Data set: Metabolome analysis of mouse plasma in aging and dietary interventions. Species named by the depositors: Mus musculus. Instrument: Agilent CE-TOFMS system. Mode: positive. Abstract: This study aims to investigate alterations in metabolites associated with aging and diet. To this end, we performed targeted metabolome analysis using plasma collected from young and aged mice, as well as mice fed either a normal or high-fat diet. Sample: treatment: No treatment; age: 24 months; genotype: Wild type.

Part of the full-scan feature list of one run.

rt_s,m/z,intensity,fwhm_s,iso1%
1926,83.149,2.8e3,46,-
1928,66.945,3.1e3,7,-
1928,297.245,2.7e3,13,-
1928,64.980,2.6e3,7,-
1928,68.997,5.7e3,117,-
1928,68.020,3.9e3,7,-
1929,67.257,2.8e3,6,-
1929,67.418,2.5e3,7,-
1929,267.228,2.4e3,11,-
1930,425.213,6.8e3,8,-
1930,64.016,3.3e3,17,-
1930,297.239,3.0e3,21,-
1932,66.488,5.6e3,6,-
1932,84.077,2.2e3,83,-
1932,107.069,3.6e3,20,-
1934,135.028,3.8e3,20,-
1934,182.033,3.6e3,65,-
1934,67.475,2.3e3,4,-
1935,165.063,7.3e3,49,-
1935,162.991,4.1e3,20,-
1935,164.985,2.8e3,88,-
1935,137.032,2.7e3,45,-
1935,101.009,2.4e3,29,-
1936,87.081,2.8e3,17,-
1936,67.285,2.7e3,3,-
1936,67.503,2.3e3,5,-
1936,153.031,8.3e3,4,-
1936,84.963,2.7e3,10,-
1937,66.775,4.0e3,4,-
1937,51.106,2.5e3,43,-
1937,64.951,2.5e3,7,-
1939,107.073,3.4e3,6,-
1940,66.230,8.2e3,10,-
1940,421.354,2.6e3,391,-
1942,129.029,7.9e3,24,-
1944,116.996,6.0e3,11,-
1944,66.024,8.7e3,4,-
1944,153.031,7.2e3,5,-
1948,93.050,3.9e3,35,-
1948,135.023,3.5e3,9,-
1948,68.019,4.3e3,7,-
1949,66.917,3.3e3,4,-
1950,93.053,3.2e3,4,-
1950,67.295,2.6e3,6,-
1951,425.213,6.9e3,45,-
1952,297.245,2.6e3,3,-
1952,66.804,3.8e3,6,-
1952,64.905,2.3e3,7,-
1953,267.235,2.2e3,15,-
1954,153.035,7.3e3,24,-
1954,97.212,3.1e3,5,-
1955,67.655,2.2e3,9,-
1956,129.033,7.4e3,9,-
1956,66.550,5.0e3,5,-
1956,158.089,3.3e3,1034,-
1956,68.024,4.3e3,11,-
1956,429.320,2.2e3,15,-
1959,87.080,2.8e3,37,-
1960,66.230,8.4e3,5,-
1960,64.017,3.1e3,18,-
1960,68.072,2.7e3,4,-
1960,67.541,2.2e3,3,-
1961,297.239,2.7e3,17,-
1961,101.009,2.4e3,45,-
1962,135.028,3.4e3,17,-
1962,179.029,3.4e3,1548,-
1962,67.200,3.0e3,5,-
1962,203.078,2.6e3,40,-
1962,97.216,2.5e3,5,-
1962,162.991,4.9e3,37,-
1962,385.291,2.9e3,37,-
1962,67.380,2.5e3,5,-
1963,116.986,5.2e3,6,-
1963,122.059,2.5e3,19,-
1964,66.408,6.0e3,5,-
1964,68.019,4.1e3,7,-
1964,66.955,3.3e3,5,-
1964,457.353,2.7e3,29,-
1966,425.220,6.4e3,4,-
1966,107.073,4.1e3,17,-
1966,67.021,3.1e3,9,-
1966,64.020,2.7e3,3,-
1966,267.235,2.4e3,7,-
1966,153.031,7.2e3,5,-
1967,147.041,5.4e3,1095,-
1967,197.224,2.5e3,6,-
1968,129.033,7.4e3,7,-
1968,97.172,5.7e3,73,-
1969,67.294,2.8e3,4,-
1971,135.024,3.7e3,4,-
1971,137.032,2.2e3,21,-
1972,267.228,2.5e3,37,-
1972,457.346,2.5e3,4,-
1973,425.220,6.5e3,7,-
1973,116.986,4.3e3,4,-
1973,93.050,3.4e3,23,-
1973,83.035,2.3e3,1561,-
1974,66.211,8.7e3,8,-
1974,66.757,3.9e3,5,-
1974,165.008,2.6e3,6,-
1974,66.296,7.1e3,5,-
1975,153.031,7.2e3,9,-
1976,129.029,7.8e3,11,-
1977,161.059,3.0e3,100,-
1978,107.069,3.9e3,12,-
1978,64.914,2.3e3,5,-
1978,93.053,3.4e3,5,-
1979,297.245,2.4e3,13,-
1980,129.033,7.2e3,11,-
1981,197.229,2.4e3,57,-
1982,297.239,3.2e3,21,24
1982,385.298,2.1e3,10,33
1982,66.409,5.9e3,9,-
1982,67.389,2.4e3,5,-
1983,83.149,2.7e3,15,-
1984,66.752,4.1e3,5,-
1984,425.219,6.8e3,24,-
1984,68.018,4.2e3,16,-
1984,93.049,3.5e3,7,-
1986,129.029,7.1e3,5,-
1987,66.658,4.2e3,4,-
1987,182.033,3.0e3,15,-
1988,153.035,7.1e3,9,-
1988,129.033,6.7e3,5,-
1989,66.230,8.3e3,8,-
1990,66.446,5.7e3,5,-
1990,107.069,3.7e3,5,-
1991,83.150,2.6e3,5,-
1992,135.024,3.6e3,5,-
1992,153.031,7.1e3,8,-
1993,425.212,6.7e3,9,-
1994,203.078,2.4e3,5,-
1994,129.029,7.0e3,3,-
1995,66.997,3.2e3,4,-
1996,66.404,5.8e3,5,-
1997,69.000,5.0e3,9,-
1997,64.018,3.2e3,38,-
1998,116.996,6.0e3,16,-
1998,101.009,2.7e3,17,-
1998,97.212,2.5e3,5,-
1998,67.574,2.2e3,7,-
2000,93.049,3.5e3,13,-
2000,84.962,3.5e3,106,-
2000,83.149,2.4e3,11,-
2000,66.253,7.7e3,10,-
2000,66.282,7.2e3,5,-
2002,267.234,2.4e3,49,-
2003,311.254,4.9e3,131,-
2004,425.213,6.6e3,9,-
2004,68.022,4.4e3,18,-
2004,87.042,3.7e3,212,-
2004,64.980,2.8e3,9,-
2004,66.399,5.8e3,5,-
2006,164.984,2.3e3,22,-
2006,66.700,4.1e3,9,-
2006,377.329,3.2e3,161,-
2007,197.224,2.5e3,6,-
2007,253.215,2.2e3,139,-
2008,66.024,8.4e3,9,-
2008,64.017,3.0e3,23,-
2009,129.029,8.0e3,12,-
2009,69.000,5.2e3,7,-
2010,267.228,2.6e3,7,-
2010,66.945,3.3e3,17,-
2012,68.018,4.5e3,17,-
2012,135.028,3.7e3,49,-
2012,385.291,2.9e3,18,-
2012,67.361,2.5e3,4,-
2013,67.026,3.0e3,5,-
2014,67.238,2.9e3,11,-
2014,162.991,5.1e3,51,-
2014,111.991,2.8e3,17,-
2015,97.216,2.3e3,5,-
2017,66.521,5.1e3,7,-
2017,116.997,4.6e3,3,-
2018,66.437,5.4e3,7,-
2018,107.072,3.9e3,75,-
2018,165.014,2.2e3,5,-
2019,66.559,4.9e3,5,-
2019,164.984,2.3e3,5,-
2022,153.035,7.6e3,35,-
2022,165.063,7.2e3,81,21
2022,137.032,2.4e3,50,-
2022,101.009,2.4e3,17,-
2023,67.522,2.3e3,11,-
2024,66.794,3.9e3,7,-
2025,93.050,3.5e3,8,-
2025,68.072,2.6e3,5,-
2025,267.228,2.2e3,9,-
2026,129.033,7.2e3,18,-
2027,129.029,7.7e3,8,-
2028,68.023,3.9e3,15,-
2029,297.245,2.6e3,26,-
2030,153.031,7.1e3,7,-
2030,116.991,6.5e3,11,-
2030,67.162,3.3e3,5,-
2030,66.253,7.6e3,8,-
2030,66.625,4.6e3,8,-
2030,182.033,3.2e3,58,-
2031,67.181,3.0e3,5,-
